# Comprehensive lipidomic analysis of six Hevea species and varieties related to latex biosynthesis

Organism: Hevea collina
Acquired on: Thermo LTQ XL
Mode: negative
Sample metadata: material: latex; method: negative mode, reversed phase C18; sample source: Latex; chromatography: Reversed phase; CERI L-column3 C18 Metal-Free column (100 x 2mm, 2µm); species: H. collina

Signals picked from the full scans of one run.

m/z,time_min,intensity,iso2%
233.2,10.05,8.1e3,-
211.0,10.14,2.4e3,-
502.1,10.19,5.3e3,-
641.1,10.22,8.8e3,-
1190.6,10.22,2.6e3,-
637.1,10.25,9.5e3,-
473.3,10.27,2.8e3,-
757.2,10.27,2.7e3,-
1122.3,10.29,2.6e3,-
638.2,10.39,4.6e3,-
729.2,10.39,4.3e3,-
250.2,10.39,2.7e3,-
577.2,10.42,3.8e3,-
233.2,10.48,7.1e3,-
544.1,10.48,2.3e3,-
1146.0,10.51,2.4e3,-
1262.7,10.55,2.6e3,-
659.1,10.59,2.7e3,-
517.1,10.63,3.0e3,-
233.1,10.74,6.2e3,-
1129.3,10.75,7.0e3,-
219.7,10.83,1.5e3,-
621.2,10.88,3.7e3,-
249.1,10.89,1.6e4,-
641.1,10.92,9.7e3,-
517.1,10.95,2.9e3,-
250.1,10.99,3.0e3,-
233.2,11.02,7.2e3,-
250.2,11.02,2.5e3,-
577.2,11.06,3.3e3,-
233.2,11.16,7.1e3,-
638.2,11.21,3.5e3,-
1122.3,11.23,3.0e3,-
503.1,11.23,3.0e3,-
502.1,11.26,3.7e3,-
1146.0,11.27,2.3e3,-
485.3,11.31,5.7e3,-
250.1,11.31,3.2e3,-
250.1,11.44,3.1e3,-
729.2,11.47,3.7e3,-
